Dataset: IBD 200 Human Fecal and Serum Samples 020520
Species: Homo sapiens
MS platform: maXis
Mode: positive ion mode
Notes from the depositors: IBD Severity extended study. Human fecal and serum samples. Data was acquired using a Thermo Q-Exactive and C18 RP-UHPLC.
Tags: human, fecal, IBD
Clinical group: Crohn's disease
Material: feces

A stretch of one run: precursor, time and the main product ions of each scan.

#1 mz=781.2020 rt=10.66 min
90.976 / 23, 123.041 / 34, 164.081 / 21, 179.064 / 23, 216.923 / 95, 218.918 / 32, 221.116 / 27, 226.951 / 100, 240.967 / 26, 253.042 / 25, 325.162 / 27, 325.994 / 23, 327.000 / 23, 367.172 / 21, 369.152 / 25, 383.163 / 22, 410.850 / 32, 478.847 / 22, 647.253 / 23, 779.470 / 24, 779.685 / 20

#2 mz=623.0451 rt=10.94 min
121.059 / 12, 123.041 / 10, 137.058 / 10, 158.965 / 9, 193.083 / 8, 211.094 / 9, 216.926 / 27, 218.919 / 20, 226.950 / 100, 228.956 / 8, 237.111 / 8, 253.104 / 11, 267.089 / 10, 267.118 / 14, 281.133 / 13, 284.914 / 10, 297.130 / 10, 307.150 / 15, 309.166 / 9, 311.145 / 10, 320.115 / 9, 323.144 / 9, 337.133 / 9, 352.902 / 23, 363.164 / 8, 367.197 / 11, 369.186 / 9, 379.174 / 10, 420.886 / 11, 430.917 / 10, 433.328 / 8, 620.294 / 9, 620.429 / 9, 621.314 / 18, 621.395 / 13

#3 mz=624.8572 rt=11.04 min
90.976 / 4, 123.041 / 4, 158.963 / 8, 179.067 / 5, 193.082 / 4, 216.923 / 12, 218.920 / 6, 221.114 / 3, 223.090 / 3, 226.951 / 19, 291.156 / 3, 295.152 / 2, 331.955 / 2, 339.141 / 3, 351.181 / 2, 352.894 / 2, 415.964 / 2, 477.989 / 8, 540.002 / 14, 558.024 / 4, 622.028 / 100, 623.031 / 20

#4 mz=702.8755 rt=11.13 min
83.063 / 9, 90.976 / 10, 123.041 / 13, 137.056 / 9, 158.967 / 12, 167.104 / 5, 177.045 / 5, 179.103 / 5, 195.097 / 9, 197.076 / 11, 200.952 / 8, 216.925 / 7, 226.952 / 100, 237.143 / 9, 265.103 / 8, 281.136 / 5, 283.117 / 6, 294.939 / 13, 295.154 / 12, 296.978 / 6, 331.185 / 6, 362.932 / 10, 430.914 / 7, 587.511 / 6, 597.513 / 5, 699.426 / 11, 699.524 / 7, 699.593 / 10, 700.418 / 15, 700.928 / 5

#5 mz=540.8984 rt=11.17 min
80.948 / 7, 83.059 / 11, 123.040 / 29, 137.054 / 9, 158.963 / 14, 181.083 / 12, 193.085 / 9, 195.098 / 19, 197.081 / 15, 200.952 / 100, 201.954 / 6, 207.097 / 10, 208.891 / 11, 216.920 / 11, 218.915 / 8, 221.114 / 7, 223.093 / 7, 226.952 / 12, 235.133 / 9, 237.110 / 22, 251.121 / 10, 266.843 / 7, 280.897 / 7, 282.280 / 11, 295.149 / 9, 296.147 / 7, 299.302 / 7, 311.145 / 7, 336.926 / 29, 367.164 / 8, 369.186 / 10, 381.185 / 8, 405.183 / 10, 409.232 / 8, 538.253 / 7, 539.279 / 38

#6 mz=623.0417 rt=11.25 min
80.946 / 12, 90.975 / 13, 97.062 / 13, 103.012 / 9, 123.043 / 24, 137.057 / 18, 155.066 / 9, 158.963 / 49, 183.066 / 9, 191.066 / 14, 193.082 / 11, 216.925 / 28, 223.091 / 11, 226.952 / 100, 237.114 / 9, 267.934 / 9, 269.938 / 15, 283.053 / 8, 311.145 / 9, 334.928 / 11, 336.187 / 9, 353.948 / 9, 391.972 / 13, 393.180 / 8, 393.963 / 14, 413.970 / 10, 435.217 / 8, 438.201 / 8, 455.981 / 32, 476.004 / 12, 477.990 / 39, 487.277 / 10, 540.005 / 95, 541.013 / 11, 558.019 / 25, 621.424 / 19

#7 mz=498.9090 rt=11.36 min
80.948 / 4, 90.976 / 24, 123.040 / 14, 137.058 / 15, 158.962 / 41, 162.995 / 5, 179.069 / 4, 181.083 / 9, 193.082 / 5, 195.097 / 10, 197.080 / 4, 207.098 / 4, 209.071 / 3, 216.921 / 4, 226.951 / 100, 227.953 / 5, 235.133 / 6, 237.109 / 9, 239.086 / 4, 251.124 / 10, 267.119 / 6, 285.127 / 4, 293.137 / 5, 293.168 / 4, 295.151 / 5, 307.149 / 4, 309.129 / 4, 309.167 / 4, 311.147 / 4, 320.858 / 3, 353.160 / 4, 496.325 / 9, 496.836 / 4, 497.200 / 4, 497.266 / 16

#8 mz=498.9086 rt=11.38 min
83.058 / 8, 90.975 / 18, 121.060 / 5, 123.042 / 7, 137.056 / 4, 151.073 / 3, 158.964 / 24, 163.072 / 4, 164.079 / 7, 177.090 / 5, 179.067 / 4, 183.060 / 4, 195.098 / 8, 197.075 / 5, 209.075 / 5, 211.093 / 7, 216.922 / 5, 223.093 / 8, 226.951 / 100, 227.953 / 3, 235.134 / 3, 237.108 / 7, 283.116 / 7, 293.134 / 3, 295.113 / 7, 295.153 / 4, 307.149 / 4, 309.126 / 4, 309.162 / 7, 351.181 / 5, 365.193 / 4, 367.172 / 6, 369.188 / 5, 497.229 / 6, 497.272 / 7, 497.374 / 4

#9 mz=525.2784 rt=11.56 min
78.976 / 19, 80.948 / 18, 83.060 / 37, 90.976 / 41, 121.061 / 24, 123.041 / 100, 124.047 / 17, 137.056 / 34, 158.963 / 27, 163.073 / 19, 179.068 / 17, 181.083 / 27, 193.083 / 26, 195.100 / 17, 197.078 / 29, 209.076 / 26, 216.925 / 18, 221.078 / 22, 221.112 / 26, 226.951 / 26, 235.130 / 23, 237.110 / 47, 251.125 / 40, 252.877 / 18, 253.105 / 16, 265.105 / 16, 279.120 / 18, 293.134 / 25, 295.148 / 28, 335.180 / 19, 351.173 / 16, 522.265 / 22, 522.598 / 36, 523.247 / 30, 523.289 / 42, 523.607 / 24

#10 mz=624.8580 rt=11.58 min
90.977 / 3, 158.962 / 8, 193.091 / 3, 200.951 / 2, 209.079 / 2, 216.922 / 7, 218.918 / 3, 226.950 / 15, 235.135 / 3, 323.147 / 3, 352.890 / 2, 373.966 / 2, 393.978 / 4, 413.979 / 4, 477.992 / 5, 540.003 / 14, 540.996 / 2, 558.017 / 4, 622.028 / 100, 623.032 / 13

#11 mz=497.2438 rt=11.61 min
90.977 / 61, 123.040 / 27, 137.057 / 14, 158.964 / 100, 163.076 / 6, 165.054 / 9, 177.087 / 8, 179.067 / 7, 181.043 / 6, 181.081 / 5, 189.014 / 9, 195.062 / 5, 197.075 / 16, 205.078 / 6, 209.077 / 7, 210.082 / 6, 226.951 / 26, 235.138 / 6, 237.111 / 13, 251.124 / 7, 253.096 / 9, 263.119 / 6, 295.156 / 9, 309.133 / 7, 345.197 / 5, 349.202 / 7, 367.172 / 7, 381.187 / 7, 495.249 / 6

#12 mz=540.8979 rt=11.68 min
123.042 / 12, 124.055 / 5, 138.062 / 5, 145.021 / 7, 163.070 / 5, 179.066 / 9, 181.083 / 20, 193.082 / 7, 195.100 / 6, 197.078 / 9, 200.951 / 100, 216.924 / 13, 218.923 / 9, 226.949 / 15, 235.129 / 6, 237.109 / 22, 239.084 / 5, 251.085 / 8, 253.100 / 12, 255.083 / 5, 263.123 / 7, 267.121 / 5, 279.124 / 10, 291.148 / 5, 295.118 / 12, 295.154 / 9, 297.132 / 10, 297.161 / 6, 309.171 / 6, 311.145 / 17, 333.168 / 6, 336.928 / 20, 367.183 / 7, 465.239 / 9, 538.256 / 11, 539.273 / 19

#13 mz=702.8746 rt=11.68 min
123.039 / 8, 158.963 / 15, 181.081 / 6, 195.062 / 4, 197.079 / 4, 200.947 / 13, 216.921 / 6, 221.115 / 6, 226.952 / 100, 228.952 / 4, 230.991 / 6, 263.126 / 5, 265.104 / 6, 294.941 / 7, 311.009 / 4, 311.144 / 6, 328.896 / 5, 336.926 / 5, 352.897 / 4, 362.926 / 15, 385.186 / 7, 430.920 / 11, 465.068 / 4, 699.588 / 10, 700.568 / 4, 700.633 / 4, 701.339 / 6

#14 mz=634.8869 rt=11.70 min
90.977 / 36, 123.041 / 12, 158.962 / 33, 195.099 / 6, 197.073 / 8, 216.923 / 10, 226.952 / 100, 227.950 / 5, 233.114 / 6, 237.111 / 6, 279.115 / 8, 281.134 / 5, 285.134 / 6, 294.177 / 5, 297.000 / 6, 319.222 / 6, 337.169 / 6, 342.168 / 6, 362.928 / 10, 425.179 / 6, 572.506 / 7, 632.539 / 6

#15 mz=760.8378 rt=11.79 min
65.957 / 4, 83.059 / 6, 90.976 / 7, 137.056 / 6, 158.961 / 13, 159.037 / 5, 179.069 / 6, 195.095 / 7, 197.075 / 7, 200.952 / 9, 216.923 / 28, 218.919 / 21, 223.054 / 5, 226.951 / 100, 253.103 / 8, 265.102 / 7, 267.121 / 5, 268.128 / 4, 284.921 / 5, 294.935 / 9, 298.967 / 6, 305.180 / 4, 307.150 / 5, 311.146 / 6, 336.931 / 7, 352.898 / 19, 353.906 / 4, 354.895 / 12, 361.272 / 5, 362.928 / 19, 375.176 / 4, 420.885 / 24, 422.881 / 6, 430.913 / 12, 447.229 / 5

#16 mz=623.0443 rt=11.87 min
90.976 / 30, 123.038 / 11, 150.068 / 8, 158.963 / 38, 191.026 / 11, 195.104 / 10, 198.081 / 8, 200.954 / 17, 205.044 / 8, 216.924 / 30, 218.918 / 15, 223.097 / 9, 225.075 / 7, 226.951 / 100, 237.110 / 10, 245.049 / 7, 249.142 / 7, 251.123 / 8, 278.143 / 9, 279.156 / 10, 285.010 / 9, 290.935 / 8, 293.134 / 7, 307.160 / 13, 325.165 / 8, 351.953 / 13, 352.896 / 16, 393.970 / 8, 413.974 / 13, 415.968 / 8, 455.984 / 10, 475.995 / 11, 477.990 / 36, 540.005 / 57, 541.028 / 7, 583.554 / 8

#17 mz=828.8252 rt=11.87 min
90.977 / 14, 137.055 / 6, 158.963 / 13, 200.949 / 13, 203.027 / 6, 216.920 / 12, 218.923 / 9, 226.949 / 100, 227.953 / 6, 234.154 / 5, 284.909 / 6, 294.935 / 14, 307.153 / 6, 334.832 / 6, 352.895 / 24, 354.896 / 7, 362.922 / 11, 367.169 / 8, 381.150 / 6, 420.882 / 25, 422.888 / 9, 425.213 / 6, 430.910 / 22, 523.283 / 5, 556.853 / 7, 769.671 / 5, 825.393 / 6, 825.619 / 5, 825.760 / 9

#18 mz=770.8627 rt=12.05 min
90.976 / 7, 123.041 / 10, 124.041 / 5, 149.055 / 5, 158.962 / 11, 181.083 / 6, 197.081 / 5, 200.953 / 14, 216.922 / 19, 226.950 / 100, 227.955 / 5, 237.110 / 6, 239.131 / 5, 242.937 / 5, 243.944 / 6, 251.123 / 5, 253.140 / 5, 267.123 / 6, 269.136 / 4, 294.940 / 6, 349.122 / 5, 353.154 / 4, 359.161 / 5, 362.922 / 19, 381.184 / 5, 383.151 / 5, 430.915 / 28, 767.714 / 8, 768.710 / 5

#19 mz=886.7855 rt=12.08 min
64.977 / 7, 90.975 / 8, 103.011 / 6, 123.042 / 17, 137.055 / 15, 158.963 / 20, 163.072 / 8, 179.067 / 9, 181.082 / 7, 195.097 / 8, 197.077 / 7, 200.950 / 24, 209.077 / 8, 216.923 / 62, 218.919 / 21, 226.951 / 100, 227.952 / 8, 237.110 / 10, 279.118 / 9, 284.908 / 8, 298.974 / 6, 336.931 / 11, 342.867 / 12, 344.859 / 7, 351.180 / 6, 352.897 / 42, 354.894 / 15, 362.923 / 18, 378.914 / 11, 404.911 / 8, 410.854 / 28, 412.850 / 14, 420.886 / 25, 422.882 / 11, 478.846 / 8, 480.847 / 7

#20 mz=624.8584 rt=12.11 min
80.948 / 2, 90.975 / 8, 123.041 / 3, 137.057 / 5, 158.964 / 9, 181.082 / 2, 195.100 / 3, 200.949 / 3, 216.921 / 17, 217.049 / 2, 218.918 / 5, 226.950 / 20, 235.129 / 3, 253.103 / 3, 255.119 / 2, 263.131 / 3, 267.126 / 2, 413.988 / 2, 477.990 / 5, 540.006 / 11, 558.012 / 5, 622.028 / 100, 623.029 / 19, 623.317 / 3, 623.357 / 2

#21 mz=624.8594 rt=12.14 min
123.041 / 3, 158.962 / 9, 193.083 / 3, 200.952 / 4, 216.922 / 8, 226.950 / 13, 235.132 / 2, 237.110 / 4, 293.134 / 3, 393.966 / 3, 413.975 / 3, 475.992 / 3, 477.987 / 5, 540.005 / 10, 558.015 / 5, 622.028 / 100, 623.030 / 15

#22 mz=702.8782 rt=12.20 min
90.976 / 7, 123.040 / 16, 137.056 / 6, 158.963 / 25, 162.994 / 6, 181.077 / 4, 193.082 / 6, 197.080 / 6, 200.952 / 8, 216.923 / 8, 226.951 / 100, 227.953 / 5, 237.105 / 4, 265.100 / 4, 293.137 / 4, 294.949 / 4, 362.925 / 26, 430.914 / 12, 517.292 / 5, 643.607 / 4, 671.391 / 5, 699.342 / 4, 700.624 / 6

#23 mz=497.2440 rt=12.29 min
90.976 / 93, 95.041 / 5, 121.061 / 9, 123.041 / 15, 125.017 / 6, 137.056 / 11, 149.056 / 7, 155.063 / 5, 158.964 / 100, 159.962 / 8, 165.048 / 6, 175.035 / 5, 179.066 / 10, 181.088 / 6, 184.891 / 5, 192.076 / 5, 195.099 / 7, 197.077 / 12, 209.080 / 11, 221.080 / 8, 226.950 / 39, 235.090 / 9, 237.108 / 16, 251.086 / 8, 251.125 / 15, 265.102 / 5, 267.121 / 9, 279.121 / 5, 293.171 / 5, 307.147 / 5, 318.789 / 11, 323.151 / 5, 349.161 / 8, 397.223 / 5, 495.277 / 6, 495.338 / 5

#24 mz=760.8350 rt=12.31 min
123.042 / 21, 158.962 / 13, 179.066 / 5, 181.053 / 6, 193.077 / 6, 205.120 / 4, 207.107 / 4, 213.082 / 6, 216.922 / 50, 218.918 / 21, 226.950 / 100, 227.956 / 5, 243.938 / 4, 251.132 / 5, 284.911 / 10, 288.940 / 5, 293.136 / 4, 294.942 / 5, 298.972 / 5, 307.152 / 4, 310.830 / 5, 351.184 / 5, 352.900 / 34, 354.892 / 13, 362.928 / 11, 420.886 / 17, 422.885 / 6, 423.223 / 5, 430.909 / 8, 457.210 / 4, 488.874 / 11, 497.205 / 5, 556.867 / 4, 671.422 / 5, 697.679 / 4, 757.380 / 6

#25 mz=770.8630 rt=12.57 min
80.947 / 5, 90.977 / 15, 123.042 / 11, 137.056 / 10, 158.962 / 17, 181.085 / 6, 197.080 / 10, 200.950 / 11, 206.896 / 8, 209.078 / 7, 216.919 / 7, 226.953 / 100, 227.954 / 8, 237.108 / 9, 282.130 / 5, 294.937 / 21, 299.147 / 6, 325.158 / 6, 326.183 / 6, 335.172 / 5, 336.933 / 5, 353.157 / 6, 362.926 / 49, 367.168 / 10, 367.210 / 6, 429.148 / 6, 430.914 / 16, 439.195 / 6, 767.728 / 9

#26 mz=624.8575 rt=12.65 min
90.976 / 6, 123.040 / 2, 158.963 / 6, 216.922 / 9, 226.951 / 17, 352.898 / 3, 413.975 / 3, 455.983 / 2, 477.999 / 4, 540.005 / 10, 558.013 / 4, 622.029 / 100, 623.030 / 16

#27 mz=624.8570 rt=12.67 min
90.975 / 8, 123.042 / 4, 158.962 / 4, 200.952 / 4, 216.921 / 12, 218.919 / 4, 226.953 / 14, 271.113 / 3, 287.949 / 2, 289.947 / 2, 475.994 / 2, 477.996 / 3, 540.003 / 7, 558.022 / 4, 622.028 / 100, 623.033 / 19

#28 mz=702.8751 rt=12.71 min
90.975 / 12, 123.040 / 5, 137.054 / 7, 139.070 / 4, 158.962 / 20, 181.086 / 3, 195.098 / 5, 197.081 / 3, 200.952 / 15, 216.920 / 8, 226.951 / 100, 231.059 / 3, 249.105 / 4, 251.127 / 4, 253.105 / 4, 294.938 / 5, 298.971 / 4, 333.164 / 4, 362.929 / 31, 371.104 / 3, 385.182 / 3, 430.919 / 8, 512.213 / 3, 699.365 / 5, 699.652 / 5, 700.614 / 4, 700.674 / 3, 701.362 / 4

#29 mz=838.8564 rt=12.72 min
123.042 / 10, 158.962 / 16, 181.085 / 4, 195.097 / 8, 200.949 / 5, 216.923 / 18, 226.950 / 100, 227.949 / 7, 237.107 / 7, 253.101 / 7, 259.092 / 5, 280.898 / 5, 281.141 / 5, 294.934 / 6, 294.959 / 6, 298.978 / 5, 311.144 / 7, 336.925 / 5, 339.132 / 5, 352.896 / 6, 362.925 / 43, 407.210 / 5, 430.913 / 54, 437.179 / 6, 443.230 / 4, 467.236 / 5, 498.905 / 10, 572.843 / 6, 573.167 / 4

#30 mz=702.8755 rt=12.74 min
90.976 / 9, 123.042 / 9, 158.962 / 14, 174.949 / 4, 181.080 / 7, 200.949 / 8, 216.923 / 3, 218.924 / 6, 226.951 / 100, 227.954 / 9, 237.106 / 8, 243.022 / 3, 253.142 / 4, 294.169 / 3, 294.943 / 7, 323.151 / 3, 331.114 / 3, 362.926 / 24, 383.168 / 3, 430.912 / 5, 431.204 / 4, 585.519 / 3, 599.545 / 3, 643.613 / 3, 645.413 / 4, 699.557 / 4, 699.637 / 3, 700.625 / 4

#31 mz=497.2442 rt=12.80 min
90.976 / 59, 121.063 / 8, 123.041 / 21, 137.059 / 4, 153.048 / 5, 158.963 / 100, 159.966 / 6, 165.055 / 6, 175.032 / 5, 179.077 / 5, 179.102 / 7, 193.085 / 11, 209.080 / 9, 211.092 / 10, 223.092 / 10, 226.952 / 58, 233.039 / 5, 235.091 / 7, 237.110 / 21, 251.122 / 7, 253.106 / 10, 267.121 / 5, 282.141 / 5, 295.108 / 6, 336.810 / 7, 361.234 / 5, 408.787 / 5, 495.252 / 5, 497.244 / 5

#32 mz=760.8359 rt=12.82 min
90.976 / 11, 121.059 / 6, 123.042 / 9, 137.059 / 5, 158.963 / 16, 177.088 / 8, 181.087 / 5, 195.099 / 6, 200.948 / 5, 209.076 / 4, 216.923 / 52, 218.921 / 6, 223.091 / 4, 226.951 / 100, 235.134 / 6, 247.090 / 4, 249.147 / 4, 253.101 / 5, 284.908 / 5, 294.929 / 5, 311.148 / 4, 336.924 / 6, 337.156 / 5, 352.897 / 32, 354.893 / 11, 362.924 / 12, 381.189 / 4, 404.905 / 5, 420.877 / 8, 421.899 / 5, 422.885 / 8, 430.908 / 17, 488.866 / 5, 757.431 / 5, 757.565 / 4, 757.661 / 4

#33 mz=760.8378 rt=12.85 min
90.978 / 7, 103.012 / 8, 123.039 / 10, 132.985 / 4, 137.059 / 7, 138.069 / 4, 142.011 / 4, 158.963 / 22, 179.068 / 4, 188.932 / 4, 195.096 / 9, 200.947 / 4, 216.922 / 40, 218.918 / 13, 226.950 / 100, 237.107 / 7, 279.118 / 4, 284.907 / 7, 288.942 / 5, 293.132 / 5, 294.935 / 8, 328.150 / 4, 352.899 / 20, 354.900 / 11, 362.926 / 15, 367.030 / 4, 368.884 / 4, 397.057 / 5, 420.886 / 20, 422.890 / 8, 430.907 / 9, 444.818 / 4, 488.873 / 5, 757.624 / 5

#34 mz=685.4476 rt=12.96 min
90.977 / 17, 121.062 / 11, 137.058 / 15, 158.965 / 30, 165.086 / 14, 179.067 / 14, 179.106 / 12, 181.087 / 15, 190.924 / 14, 193.083 / 17, 200.955 / 21, 209.076 / 17, 216.920 / 79, 218.918 / 34, 226.950 / 100, 237.108 / 22, 253.105 / 15, 293.132 / 12, 311.141 / 12, 325.160 / 15, 344.858 / 21, 352.898 / 40, 362.935 / 13, 394.875 / 12, 395.204 / 12, 411.206 / 12

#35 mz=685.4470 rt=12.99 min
90.976 / 2, 122.068 / 1, 123.040 / 3, 158.962 / 3, 163.070 / 2, 164.080 / 1, 179.103 / 1, 181.083 / 1, 195.098 / 1, 203.024 / 1, 209.082 / 1, 216.922 / 12, 218.917 / 5, 226.951 / 12, 237.112 / 2, 251.123 / 2, 267.078 / 1, 279.119 / 1, 294.933 / 1, 298.965 / 1, 323.146 / 2, 340.166 / 1, 352.895 / 3, 369.182 / 1, 381.188 / 1, 411.201 / 1, 412.858 / 1, 420.885 / 2, 422.878 / 1, 628.570 / 1, 643.568 / 1, 682.327 / 1, 683.576 / 1, 685.438 / 100

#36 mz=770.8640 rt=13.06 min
90.976 / 9, 123.041 / 5, 137.057 / 4, 158.964 / 15, 195.102 / 5, 200.951 / 11, 216.918 / 5, 219.133 / 4, 221.082 / 3, 226.950 / 100, 227.955 / 5, 265.098 / 3, 295.152 / 4, 336.933 / 3, 352.898 / 3, 362.922 / 20, 363.926 / 4, 420.876 / 3, 430.913 / 19, 497.253 / 4, 498.897 / 4, 767.656 / 7

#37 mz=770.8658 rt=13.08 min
90.975 / 9, 123.041 / 5, 137.056 / 4, 158.963 / 20, 200.951 / 7, 209.078 / 5, 226.951 / 100, 227.953 / 8, 294.940 / 8, 298.964 / 4, 299.003 / 4, 311.110 / 4, 327.120 / 4, 362.925 / 49, 363.929 / 3, 420.892 / 3, 430.912 / 21, 437.190 / 3, 446.904 / 4, 498.905 / 8, 566.889 / 5, 698.799 / 4

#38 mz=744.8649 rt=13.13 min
83.059 / 37, 123.039 / 5, 158.961 / 7, 200.952 / 100, 226.952 / 46, 237.113 / 4, 268.937 / 4, 310.928 / 4, 311.147 / 5, 336.926 / 97, 404.913 / 18, 410.853 / 4, 446.381 / 4, 472.901 / 17, 540.904 / 6

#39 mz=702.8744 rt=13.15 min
90.975 / 9, 158.964 / 17, 200.951 / 3, 226.951 / 100, 227.956 / 3, 294.939 / 5, 362.926 / 17, 430.914 / 7

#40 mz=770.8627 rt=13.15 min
90.976 / 4, 158.964 / 10, 200.950 / 6, 226.950 / 100, 227.954 / 3, 294.939 / 7, 362.926 / 40, 363.928 / 2, 404.913 / 2, 430.913 / 29, 431.912 / 3, 498.896 / 4, 566.887 / 4
